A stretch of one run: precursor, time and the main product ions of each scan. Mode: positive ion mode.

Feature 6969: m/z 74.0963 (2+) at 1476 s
**Big peaks** 74.096
**Small peaks** 56.050 / 57.034

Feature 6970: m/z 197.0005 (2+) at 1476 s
**Big peaks** 111.984 / 132.958 / 150.969 / 155.974 / 173.985
**Mid-size peaks** 70.958 / 129.995
**Small peaks** 88.968 / 113.964 / 114.948

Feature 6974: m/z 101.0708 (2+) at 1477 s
**Big peaks** 57.070 / 59.061
**Mid-size peaks** 55.055 / 60.045 / 101.071
**Small peaks** 53.003 / 56.050 / 72.081 / 83.049 / 83.060 / 84.044

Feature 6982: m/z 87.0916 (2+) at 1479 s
**Big peaks** 70.065 / 87.092
**Small peaks** 59.049 / 59.061 / 72.937 / 90.948

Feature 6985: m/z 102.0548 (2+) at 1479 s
**Big peaks** 56.050
**Mid-size peaks** 60.045 / 84.044 / 102.055
**Small peaks** 57.070 / 58.074 / 74.060

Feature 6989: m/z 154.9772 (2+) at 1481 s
**Big peaks** 131.961 / 149.972
**Small peaks** 67.054 / 69.961 / 71.940 / 81.070 / 109.101 / 113.951 / 154.977 / 167.982 / 172.988

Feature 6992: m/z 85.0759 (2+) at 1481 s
**Big peaks** 85.076
**Mid-size peaks** 58.065 / 67.054 / 68.050
**Small peaks** 52.205 / 56.050 / 57.034 / 57.070 / 58.086 / 58.576 / 73.379 / 86.927 / 103.046

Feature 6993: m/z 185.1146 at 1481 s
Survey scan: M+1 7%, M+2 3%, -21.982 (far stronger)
**Big peaks** 185.115
**Small peaks** 55.054 / 57.070 / 69.070 / 71.049 / 97.101 / 107.085 / 109.101 / 121.859 / 125.096 / 129.018 / 129.070 / 139.112 / 141.138 / 181.779

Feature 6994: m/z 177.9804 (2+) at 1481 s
**Big peaks** 118.967 / 135.970 / 154.965 / 177.981
**Mid-size peaks** 133.991 / 136.954 / 153.981 / 159.970
**Small peaks** 59.930 / 77.941 / 88.022 / 95.951 / 100.957 / 136.978 / 172.975 / 195.991

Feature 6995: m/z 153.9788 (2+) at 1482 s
**Big peaks** 130.963 / 148.973
**Mid-size peaks** 68.963 / 86.973 / 109.989
**Small peaks** 70.942 / 76.957 / 88.952 / 94.967 / 111.968 / 128.000 / 153.979 / 171.989

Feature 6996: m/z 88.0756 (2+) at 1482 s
**Big peaks** 88.076
**Mid-size peaks** 70.065
**Small peaks** 60.045 / 71.049 / 71.069 / 72.998

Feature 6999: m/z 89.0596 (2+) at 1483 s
**Big peaks** 89.060
**Mid-size peaks** 58.029 / 72.081
**Small peaks** 51.982 / 53.119 / 56.970 / 60.205 / 65.007 / 66.651 / 66.805 / 67.837 / 68.418 / 69.055 / 71.068 / 72.044 / 72.887 / 77.998 / 78.077 / 78.776 / 78.854 / 79.270 / 80.492 / 83.240 / 95.083 / 96.002 / 106.194

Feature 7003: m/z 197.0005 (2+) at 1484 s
**Big peaks** 111.984 / 132.958 / 150.969 / 155.974 / 173.985
**Mid-size peaks** 70.958 / 129.995
**Small peaks** 72.937 / 88.968 / 113.964 / 114.948 / 168.979

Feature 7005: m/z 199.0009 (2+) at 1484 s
**Big peaks** 116.972 / 175.985
**Mid-size peaks** 69.070 / 111.117 / 131.995 / 152.969 / 157.975
**Small peaks** 74.096 / 83.085 / 98.961 / 98.975 / 134.959 / 170.980

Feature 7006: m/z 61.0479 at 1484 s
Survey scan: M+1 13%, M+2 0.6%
**Big peaks** 61.048
**Mid-size peaks** 61.042

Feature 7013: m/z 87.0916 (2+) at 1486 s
**Big peaks** 70.065 / 87.092
**Small peaks** 53.039 / 59.049 / 59.061 / 69.033 / 72.937 / 90.948

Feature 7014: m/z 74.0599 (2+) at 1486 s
**Big peaks** 74.060
**Mid-size peaks** 56.050 / 57.034

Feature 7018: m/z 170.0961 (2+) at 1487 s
**Big peaks** 170.096
**Small peaks** 92.049 / 93.057 / 111.092 / 124.087 / 145.967 / 146.974 / 163.977 / 164.978

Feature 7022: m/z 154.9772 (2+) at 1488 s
**Big peaks** 131.961 / 149.972
**Mid-size peaks** 69.961
**Small peaks** 67.054 / 71.940 / 109.101 / 113.951 / 154.977 / 167.983 / 172.988

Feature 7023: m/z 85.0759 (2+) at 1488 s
**Big peaks** 85.076
**Mid-size peaks** 58.065 / 67.054 / 68.050
**Small peaks** 52.591 / 54.083 / 55.887 / 56.050 / 57.070 / 59.893 / 62.840 / 63.016 / 65.039 / 71.629 / 100.227 / 103.497

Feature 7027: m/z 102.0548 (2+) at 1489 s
**Big peaks** 56.050
**Mid-size peaks** 60.045 / 84.044 / 102.055
**Small peaks** 57.070 / 58.073 / 74.060

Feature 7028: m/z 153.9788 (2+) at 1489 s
**Big peaks** 130.963 / 148.973
**Mid-size peaks** 68.963 / 86.973 / 109.989
**Small peaks** 70.942 / 88.952 / 94.967 / 128.000 / 153.979 / 171.989

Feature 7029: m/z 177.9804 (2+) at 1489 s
**Big peaks** 118.967 / 135.970 / 154.965 / 177.981
**Mid-size peaks** 88.021 / 133.991 / 136.954 / 153.981 / 159.970
**Small peaks** 59.930 / 77.941 / 95.951 / 100.957 / 136.978 / 172.975 / 195.991

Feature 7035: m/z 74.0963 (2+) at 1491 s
**Big peaks** 74.096
**Mid-size peaks** 57.034
**Small peaks** 56.050

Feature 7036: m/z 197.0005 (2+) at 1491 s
**Big peaks** 111.984 / 132.958 / 150.969 / 155.974 / 173.985
**Mid-size peaks** 70.958 / 129.995
**Small peaks** 81.070 / 88.968 / 113.964 / 114.948

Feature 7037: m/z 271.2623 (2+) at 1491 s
**Big peaks** 57.070 / 69.070 / 71.086 / 103.075 / 271.263
**Mid-size peaks** 55.054 / 59.049 / 81.070 / 83.085 / 85.101 / 89.060 / 95.085 / 97.065 / 97.101 / 117.091 / 253.195
**Small peaks** 67.054 / 71.049 / 73.065 / 107.085 / 109.101 / 111.080 / 111.117 / 121.101 / 131.107 / 135.117 / 183.117 / 197.133

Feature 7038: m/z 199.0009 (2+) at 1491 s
**Big peaks** 116.972 / 175.985
**Mid-size peaks** 69.070 / 131.995 / 152.969 / 157.975
**Small peaks** 74.096 / 98.961 / 98.975 / 100.076 / 111.117 / 134.959 / 193.996

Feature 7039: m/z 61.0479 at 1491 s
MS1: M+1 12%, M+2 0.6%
**Big peaks** 61.048
**Mid-size peaks** 61.042

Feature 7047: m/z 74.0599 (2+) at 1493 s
**Big peaks** 74.060
**Mid-size peaks** 56.050 / 57.034

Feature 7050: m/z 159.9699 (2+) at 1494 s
**Big peaks** 118.967 / 154.965
**Small peaks** 59.930 / 77.941 / 95.951 / 100.957 / 116.972 / 133.991 / 136.954 / 142.035 / 172.975 / 177.981

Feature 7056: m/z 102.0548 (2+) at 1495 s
**Big peaks** 56.050
**Mid-size peaks** 60.045 / 84.044 / 102.055
**Small peaks** 57.070 / 58.073 / 59.061 / 74.060

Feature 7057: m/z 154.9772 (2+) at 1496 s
**Big peaks** 131.961 / 149.972
**Mid-size peaks** 69.961
**Small peaks** 67.054 / 71.940 / 81.070 / 109.101 / 113.951 / 154.977 / 167.982 / 172.988

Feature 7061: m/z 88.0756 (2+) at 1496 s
**Big peaks** 88.076
**Mid-size peaks** 70.065
**Small peaks** 53.039 / 56.050 / 60.045 / 71.049 / 71.069 / 72.998

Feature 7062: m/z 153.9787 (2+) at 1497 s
**Big peaks** 130.963 / 148.973
**Mid-size peaks** 68.963 / 86.973 / 109.989
**Small peaks** 70.942 / 88.952 / 94.967 / 128.000 / 135.970 / 153.979 / 166.984 / 171.989

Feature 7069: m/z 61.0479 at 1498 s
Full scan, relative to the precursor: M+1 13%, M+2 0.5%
**Big peaks** 61.048
**Mid-size peaks** 61.042

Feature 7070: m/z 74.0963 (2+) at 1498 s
**Big peaks** 74.096
**Small peaks** 56.050 / 57.034

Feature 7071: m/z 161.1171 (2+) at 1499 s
**Big peaks** 87.044 / 119.019 / 119.967 / 133.065
**Mid-size peaks** 57.070 / 72.081 / 118.967 / 119.971 / 133.101 / 137.029 / 154.964
**Small peaks** 59.049 / 59.061 / 60.045 / 84.081 / 89.310 / 96.995 / 101.008 / 105.070 / 112.441 / 115.054 / 119.085 / 135.907 / 144.065 / 155.964 / 159.423 / 178.877 / 178.983

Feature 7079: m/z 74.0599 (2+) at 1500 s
**Big peaks** 74.060
**Mid-size peaks** 56.050 / 57.034

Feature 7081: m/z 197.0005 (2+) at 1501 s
**Big peaks** 111.984 / 132.958 / 150.969 / 155.974 / 173.985
**Mid-size peaks** 70.958 / 129.995
**Small peaks** 72.937 / 88.968 / 90.948 / 95.086 / 114.948

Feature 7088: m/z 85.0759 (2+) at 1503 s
**Big peaks** 85.076
**Mid-size peaks** 58.065 / 67.054 / 68.050
**Small peaks** 50.261 / 51.481 / 56.050 / 64.215 / 67.333 / 74.699 / 83.560 / 94.597 / 95.468 / 101.408

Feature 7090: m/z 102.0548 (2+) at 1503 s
**Big peaks** 56.050
**Mid-size peaks** 60.045 / 84.044 / 102.055
**Small peaks** 57.070 / 58.073 / 60.064 / 74.024 / 74.060 / 84.081

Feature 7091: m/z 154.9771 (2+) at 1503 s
**Big peaks** 131.961 / 149.972
**Mid-size peaks** 67.054 / 69.961
**Small peaks** 71.940 / 81.070 / 95.085 / 109.101 / 110.987 / 113.951 / 154.977 / 167.982 / 172.988

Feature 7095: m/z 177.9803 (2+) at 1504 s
**Big peaks** 118.967 / 135.970 / 154.965 / 177.981
**Mid-size peaks** 133.991 / 136.954 / 153.981 / 159.970
**Small peaks** 59.930 / 77.941 / 88.021 / 95.951 / 100.957 / 116.972 / 136.978 / 172.975 / 195.991

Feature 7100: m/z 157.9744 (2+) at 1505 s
**Big peaks** 116.972
**Mid-size peaks** 152.969
**Small peaks** 57.935 / 75.945 / 93.956 / 98.961 / 98.975 / 131.995 / 134.959 / 134.996 / 170.980 / 175.985

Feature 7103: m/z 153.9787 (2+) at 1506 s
**Big peaks** 130.963 / 148.973
**Mid-size peaks** 68.963 / 109.989 / 153.979
**Small peaks** 70.942 / 86.973 / 88.952 / 94.967 / 111.968 / 128.000 / 166.984 / 171.989

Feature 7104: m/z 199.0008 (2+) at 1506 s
**Big peaks** 116.972 / 175.985
**Mid-size peaks** 69.070 / 111.117 / 131.995 / 152.969 / 157.974
**Small peaks** 55.054 / 57.935 / 74.096 / 83.085 / 98.961 / 98.975 / 121.101 / 134.959 / 170.980

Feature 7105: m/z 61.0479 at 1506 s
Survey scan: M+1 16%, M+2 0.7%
**Big peaks** 61.048
**Mid-size peaks** 61.042

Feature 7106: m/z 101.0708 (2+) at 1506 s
**Big peaks** 57.070 / 59.061
**Mid-size peaks** 55.055 / 56.050 / 60.045 / 101.071
**Small peaks** 53.003 / 72.081 / 83.049 / 83.060 / 84.044

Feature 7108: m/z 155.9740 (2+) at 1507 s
**Big peaks** 132.958 / 150.969
**Mid-size peaks** 70.958 / 111.984
**Small peaks** 72.937 / 88.968 / 90.948 / 114.947 / 129.995 / 155.974 / 168.979 / 173.985

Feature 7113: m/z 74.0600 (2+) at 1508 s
**Big peaks** 74.060
**Mid-size peaks** 56.050 / 57.034

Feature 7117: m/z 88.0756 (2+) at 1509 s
**Big peaks** 88.076
**Mid-size peaks** 70.065
**Small peaks** 60.045 / 71.049 / 71.068 / 72.998

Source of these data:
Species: Mus musculus
Acquired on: Thermo Exactive Plus Orbitrap
Treatment: cystine starvation plus LPS
Method: HILIC, positive mode
Time: 9 h
Material: bone marrow-derived macrophages
Genotype: wild type
Run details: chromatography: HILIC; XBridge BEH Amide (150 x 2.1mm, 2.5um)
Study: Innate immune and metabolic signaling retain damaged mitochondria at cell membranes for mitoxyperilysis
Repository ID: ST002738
